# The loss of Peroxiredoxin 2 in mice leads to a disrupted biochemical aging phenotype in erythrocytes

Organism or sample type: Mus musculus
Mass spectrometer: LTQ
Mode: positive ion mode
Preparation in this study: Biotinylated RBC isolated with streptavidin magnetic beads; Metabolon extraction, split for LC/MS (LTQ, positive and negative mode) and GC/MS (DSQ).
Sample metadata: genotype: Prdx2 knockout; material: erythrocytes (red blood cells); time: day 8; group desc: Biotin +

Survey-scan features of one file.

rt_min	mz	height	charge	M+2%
0.23	410.8	1.1e4	-	-
0.24	411.7	2.1e4	-	-
0.26	278.3	1.2e4	-	-
0.43	410.9	1.5e4	-	-
0.47	411.3	1.6e4	-	-
0.52	132.3	1.2e4	-	-
0.53	121.0	8.6e4	-	-
0.53	139.0	7.1e4	-	-
0.53	165.0	6.9e4	-	-
0.53	166.2	5.9e4	-	-
0.53	149.0	5.5e4	-	-
0.53	180.2	3.5e4	-	-
0.53	136.3	2.8e4	-	-
0.53	163.0	2.7e4	-	-
0.54	234.1	4.9e4	-	-
0.54	164.1	3.3e4	-	-
0.54	179.0	2.5e4	-	-
0.54	162.2	1.3e4	-	-
0.55	137.0	8.1e4	-	-
0.55	394.5	5.1e4	-	-
0.55	150.2	3.9e4	-	-
0.55	120.2	2.9e4	-	-
0.56	119.0	8.0e4	-	-
0.56	138.1	2.9e4	-	-
0.57	301.2	1.1e4	-	-
0.58	253.1	1.0e4	-	-
0.58	298.2	4.6e4	1	-
0.58	155.0	4.2e4	-	-
0.58	239.1	2.0e4	-	-
0.58	372.8	1.5e4	1	-
0.58	289.1	1.3e4	-	-
0.58	388.9	1.0e4	-	-
0.58	357.0	9.5e3	-	-
0.59	141.1	1.6e4	-	-
0.59	356.8	1.5e4	-	-
0.59	304.9	1.4e4	-	-
0.59	202.5	1.3e4	-	-
0.59	361.0	9.7e3	-	-
0.59	321.0	9.7e3	-	-
0.60	244.0	1.4e4	-	-
0.60	514.7	4.7e4	1	-
0.60	430.9	2.9e4	-	-
0.60	954.5	1.1e4	-	-
0.61	734.6	3.9e4	1	-
0.61	833.8	3.2e4	-	-
0.61	245.0	3.0e4	-	-
0.61	208.1	2.5e4	-	-
0.61	835.7	1.3e4	-	-
0.61	888.6	1.2e4	-	-
0.61	346.1	1.1e4	-	-
0.61	550.6	1.0e4	-	-
0.61	500.8	9.6e3	-	-
0.62	446.8	8.6e4	1	-
0.62	433.2	5.1e4	1	25
0.62	700.6	4.5e4	1	19
0.62	730.6	4.5e4	-	-
0.62	802.7	2.3e4	-	-
0.62	276.0	2.2e4	-	-
0.62	532.8	1.9e4	-	-
0.62	901.5	1.8e4	-	-
0.62	904.6	1.8e4	-	-
0.62	498.8	1.7e4	-	-
0.62	255.1	1.7e4	-	-
0.62	799.8	1.4e4	-	-
0.62	658.7	1.2e4	-	-
0.62	770.5	1.1e4	-	-
0.62	582.7	5.3e4	-	-
0.62	800.4	4.1e4	-	-
0.62	650.6	3.9e4	-	-
0.62	816.5	2.9e4	-	-
0.62	718.6	2.2e4	-	-
0.62	751.7	2.2e4	-	-
0.62	566.7	1.7e4	-	-
0.62	725.7	1.4e4	1	-
0.62	819.5	1.4e4	-	-
0.62	893.7	1.2e4	-	-
0.62	762.5	1.1e4	-	-
0.63	834.5	7.8e4	1	-
0.63	594.6	5.0e4	-	-
0.63	596.5	3.8e4	-	-
0.63	746.4	3.5e4	-	-
0.63	884.5	2.2e4	1	-
0.63	723.5	2.1e4	-	-
0.63	681.5	1.9e4	-	-
0.63	672.9	1.8e4	-	-
0.63	970.6	1.7e4	-	-
0.63	741.5	1.7e4	-	-
0.63	791.5	1.7e4	-	-
0.63	950.5	1.6e4	1	-
0.63	657.7	1.6e4	-	-
0.63	877.6	1.6e4	-	-
0.63	986.4	1.5e4	-	-
0.63	764.3	1.5e4	-	-
0.63	776.6	1.5e4	1	-
0.63	612.7	1.3e4	-	-
0.63	966.4	1.3e4	-	-
0.63	621.4	1.2e4	-	-
0.63	892.7	1.2e4	-	-
0.63	655.6	1.2e4	-	-
0.63	824.6	1.2e4	-	-
0.63	869.6	1.2e4	-	-
0.63	581.4	1.2e4	-	-
0.63	894.6	1.1e4	-	-
0.63	936.5	1.1e4	-	-
0.63	935.6	1.1e4	-	-
0.63	774.4	1.1e4	-	-
0.64	648.6	8.7e4	1	-
0.64	290.8	8.2e4	-	-
0.64	850.5	7.9e4	1	-
0.64	662.5	7.8e4	1	-
0.64	666.6	7.5e4	-	-
0.64	496.7	7.4e4	1	-
0.64	798.4	7.1e4	-	-
0.64	442.6	6.4e4	-	-
0.64	209.0	6.3e4	-	-
0.64	632.5	6.0e4	1	-
0.64	664.6	5.4e4	1	-
0.64	716.5	5.2e4	1	-
0.64	784.5	5.1e4	-	-
0.64	428.7	4.9e4	-	-
0.64	580.6	4.7e4	1	-
0.64	768.6	4.6e4	-	-
0.64	902.5	4.5e4	1	-
0.64	918.5	4.4e4	1	-
0.64	814.4	4.3e4	-	-
0.64	360.8	4.3e4	-	-
0.64	526.6	3.5e4	-	-
0.64	882.5	3.1e4	-	-
0.64	640.6	2.9e4	1	-
0.64	528.5	2.7e4	-	-
0.64	731.6	2.6e4	-	-
0.64	886.5	2.5e4	-	-
0.64	680.5	2.5e4	-	-
0.64	832.5	2.5e4	-	-
0.64	639.0	2.4e4	-	-
0.64	554.8	2.3e4	-	-
0.64	859.5	2.1e4	1	-
0.64	809.3	1.8e4	-	-
0.64	825.6	1.7e4	-	-
0.64	694.5	1.6e4	-	-
0.64	758.7	1.6e4	1	-
0.64	444.6	1.6e4	-	-
0.64	790.6	1.5e4	-	-
0.64	841.6	1.4e4	-	-
0.64	736.6	1.3e4	-	-
0.64	696.5	1.3e4	-	-
0.64	876.7	1.3e4	-	-
0.64	460.4	9.7e3	-	-
0.64	211.2	6.9e4	-	-
0.64	512.6	5.6e4	1	-
0.64	732.5	4.9e4	-	-
0.64	362.8	3.8e4	1	-
0.64	622.6	3.7e4	1	-
0.64	774.8	3.7e4	-	-
0.64	836.4	3.7e4	-	-
0.64	749.4	3.2e4	-	-
0.64	674.4	3.0e4	-	-
0.64	724.6	2.8e4	-	-
0.64	752.6	2.5e4	-	-
0.64	634.5	2.3e4	-	-
0.64	689.5	2.3e4	-	-
0.64	807.4	2.3e4	-	-
0.64	612.4	2.1e4	-	-
0.64	668.6	2.0e4	-	-
0.64	589.5	2.0e4	1	19
0.64	830.4	2.0e4	-	-
0.64	588.6	1.8e4	-	-
0.64	820.5	1.8e4	1	-
0.64	599.6	1.7e4	-	-
0.64	742.7	1.7e4	1	-
0.64	571.6	1.7e4	-	-
0.64	786.5	1.6e4	1	-
0.64	719.7	1.6e4	-	-
0.64	607.6	1.5e4	-	-
0.64	606.5	1.5e4	-	-
0.64	815.7	1.4e4	-	-
0.64	677.5	1.4e4	-	-
0.64	572.8	1.4e4	1	-
0.64	570.6	1.4e4	-	-
0.64	448.8	1.4e4	-	-
0.64	414.6	1.4e4	-	-
0.64	229.2	1.3e4	-	-
0.64	691.6	1.2e4	1	-
0.64	773.5	1.2e4	-	-
0.64	704.7	1.2e4	-	-
0.64	601.9	1.2e4	-	-
0.64	705.3	1.1e4	-	-
0.64	602.8	1.1e4	-	-
0.64	540.8	9.6e3	-	-
0.65	213.2	6.2e4	-	-
0.65	236.1	6.2e4	1	-
0.65	197.1	5.0e4	-	-
0.65	161.1	3.5e4	-	-
0.65	333.0	2.8e4	-	-
0.65	484.6	2.6e4	-	-
0.65	252.2	2.2e4	-	-
0.65	178.1	2.1e4	-	-
0.65	568.4	2.0e4	-	-
0.65	348.8	2.0e4	-	-
0.65	536.7	1.9e4	-	-
0.65	317.1	1.8e4	-	-
0.65	235.1	1.7e4	-	-
0.65	380.8	1.5e4	-	-
0.65	584.6	1.4e4	-	-
0.65	794.7	1.4e4	-	-
0.65	265.1	1.4e4	-	-
0.65	384.9	1.3e4	-	-
0.65	610.6	1.3e4	-	-
0.65	362.2	1.3e4	-	-
0.65	520.7	1.2e4	-	-
0.65	670.6	1.2e4	-	-
0.65	811.3	1.2e4	-	-
0.65	559.8	1.2e4	-	-
0.65	304.0	1.1e4	-	-
0.65	603.8	1.1e4	-	-
0.65	549.7	9.9e3	-	-
0.65	595.6	9.8e3	-	-
0.66	164.0	7.0e4	-	-
0.66	143.1	6.8e4	-	-
0.66	203.0	5.6e4	-	-
0.66	156.2	4.7e4	-	-
0.66	128.1	4.5e4	-	-
0.66	399.2	4.4e4	-	-
0.66	238.1	3.8e4	-	-
0.66	254.1	3.0e4	-	-
0.66	144.1	2.3e4	-	-
0.66	257.0	2.2e4	-	-
0.66	305.0	1.7e4	-	-
0.66	289.0	1.5e4	-	-
0.66	112.2	1.4e4	-	-
0.66	233.1	1.4e4	-	-
0.66	408.9	1.3e4	-	-
0.66	336.0	1.2e4	-	-
0.66	272.0	1.2e4	-	-
0.66	121.1	8.1e4	1	-
0.66	292.9	6.0e4	-	-
0.66	369.6	3.4e4	-	-
0.66	142.2	1.7e4	-	-
0.66	273.0	1.6e4	-	-
0.66	330.5	1.5e4	-	-
0.66	403.0	1.3e4	-	-
0.66	407.7	1.0e4	-	-
0.66	292.2	1.0e4	-	-
0.67	216.2	6.4e4	-	-
0.67	225.2	6.1e4	-	-
0.67	228.1	5.3e4	-	-
0.67	126.1	5.2e4	-	-
0.67	309.1	4.8e4	-	-
0.67	307.9	3.5e4	-	-
0.67	130.4	3.1e4	-	-
0.67	383.1	3.0e4	-	-
0.67	323.6	2.9e4	-	-
0.67	224.2	2.5e4	-	-
0.67	302.8	2.0e4	-	-
0.67	212.2	1.8e4	-	-
0.67	263.1	1.5e4	-	-
0.67	483.9	1.5e4	-	-
0.67	306.3	1.2e4	-	-
0.67	160.1	9.9e3	-	-
0.67	321.0	9.7e3	-	-
0.67	99.2	7.5e4	-	-
0.67	277.1	7.4e4	-	-
0.67	131.1	7.0e4	-	-
0.67	117.0	6.9e4	-	-
0.67	412.8	6.1e4	-	-
0.67	313.0	3.5e4	-	-
0.67	184.1	2.8e4	-	-
0.67	307.0	2.6e4	-	-
0.68	338.3	8.0e4	-	-
0.68	471.8	5.3e4	-	-
0.68	284.2	3.7e4	-	-
0.68	372.2	1.8e4	-	-
0.68	370.9	1.5e4	-	-
0.68	267.0	1.4e4	-	-
0.69	193.2	3.3e4	-	-
0.69	354.7	2.2e4	-	-
0.69	218.2	1.6e4	-	-
0.69	336.9	1.0e4	-	-
0.69	187.2	7.7e4	-	-
0.69	173.1	4.3e4	-	-
0.69	360.0	2.5e4	-	-
0.69	391.8	1.7e4	-	-
0.70	204.2	7.3e4	-	-
0.70	248.2	5.4e4	1	-
0.70	355.1	4.6e4	-	-
0.70	114.2	4.2e4	-	-
0.70	200.4	2.5e4	-	-
0.70	251.1	1.8e4	-	-
0.70	252.2	1.3e4	-	-
0.70	250.5	9.9e3	-	-
0.70	302.9	9.8e3	-	-
0.71	121.1	6.5e4	1	-
0.71	219.2	4.6e4	-	-
0.71	300.0	1.1e4	-	-
0.71	159.1	3.4e4	-	-
0.71	113.1	1.7e4	-	-
0.72	345.7	2.0e4	-	-
0.73	138.1	6.5e4	-	-
0.74	455.0	3.2e4	1	-
0.74	323.1	2.9e4	-	-
0.74	379.3	1.8e4	1	25
0.74	454.1	1.5e4	-	-
0.74	272.1	1.5e4	-	-
0.75	394.5	5.9e4	-	-
0.75	310.1	3.3e4	1	10
0.76	162.1	7.8e4	-	-
0.76	510.0	1.4e4	1	-
0.77	244.1	1.0e4	-	-
0.78	245.1	1.1e4	-	-
0.78	369.3	4.2e4	1	-
0.79	144.2	2.8e4	-	-
0.79	190.2	1.4e4	-	-
0.79	247.1	1.2e4	-	-
0.79	252.1	1.0e4	-	-
0.82	246.1	4.4e4	-	-
0.82	346.0	3.1e4	1	-
0.83	430.9	1.1e4	1	-
0.84	269.1	3.2e4	1	-
0.84	175.2	2.7e4	-	-
0.85	293.1	2.0e4	1	-
0.85	308.9	2.0e4	-	-
0.85	292.0	1.9e4	-	-
0.85	315.2	1.5e4	-	-
0.87	330.1	1.0e4	-	-
0.88	336.1	3.7e4	1	13
0.89	578.0	1.2e4	1	9
0.89	411.6	1.0e4	-	-
0.89	259.1	9.7e3	-	-
0.89	306.1	3.6e4	1	-
0.89	278.1	3.4e4	-	-
0.92	248.2	2.3e4	-	-
0.93	276.1	3.9e4	-	-
0.93	249.2	3.5e4	1	-
0.94	411.2	1.1e4	-	-
0.98	146.1	1.8e4	-	-
0.99	162.1	3.5e4	-	-
1.00	219.1	8.1e4	-	-
1.00	218.2	2.0e4	-	-
1.00	224.1	2.0e4	-	-
1.00	411.2	1.5e4	-	-
1.00	274.1	1.0e4	-	-
1.01	133.1	3.1e4	-	-
1.01	484.4	2.3e4	1	14
1.01	256.1	1.9e4	-	-
1.03	130.1	5.7e4	-	-
1.04	526.9	1.7e4	1	-
1.05	409.1	1.8e4	-	-
1.07	428.1	1.8e4	1	-
1.09	229.9	4.4e4	-	-
1.09	356.9	2.4e4	-	-
1.09	535.3	1.7e4	1	-
1.09	243.0	1.5e4	-	-
1.09	253.1	1.3e4	-	-
1.09	270.1	1.1e4	-	-
1.09	230.1	3.5e4	-	-
1.09	192.1	2.9e4	-	-
1.09	276.0	2.5e4	-	-
1.09	392.1	9.6e3	-	-
1.10	208.0	1.6e4	-	-
1.10	158.2	1.5e4	-	-
1.10	267.4	1.3e4	-	-
1.10	359.0	1.1e4	1	-
1.11	279.9	4.1e4	1	-
1.11	222.0	3.6e4	-	-
1.11	283.0	1.6e4	-	-
1.11	219.2	1.5e4	-	-
1.11	236.1	1.1e4	-	-
1.11	247.1	2.6e4	-	-
1.11	212.2	2.3e4	-	-
1.11	221.3	1.9e4	-	-
1.11	381.8	1.6e4	-	-
1.11	325.3	1.4e4	-	-
1.11	108.1	1.3e4	-	-
1.11	128.2	1.2e4	-	-
1.11	321.2	1.1e4	-	-
1.11	252.0	1.1e4	-	-
1.12	410.7	1.7e4	-	-
1.12	191.1	1.6e4	-	-
1.12	509.7	1.2e4	-	-
1.12	351.2	1.1e4	-	-
1.12	610.0	1.0e4	-	-
1.13	175.1	4.5e4	-	-
1.13	157.1	3.3e4	-	-
1.13	303.1	2.8e4	-	-
1.13	321.8	2.6e4	-	-
1.13	320.3	1.7e4	-	-
1.13	271.3	1.6e4	-	-
1.13	335.1	1.2e4	-	-
1.13	546.8	8.4e4	1	-
1.13	213.0	5.5e4	-	-
1.13	358.0	1.3e4	-	-
1.13	300.6	9.6e3	-	-
1.14	286.9	1.9e4	-	-
1.14	744.0	1.5e4	-	-
1.14	258.9	1.4e4	-	-
1.14	266.0	1.2e4	-	-
1.14	342.9	1.0e4	-	-
1.15	142.1	1.2e4	-	-
1.15	229.2	2.3e4	-	-
1.15	330.0	2.1e4	-	-
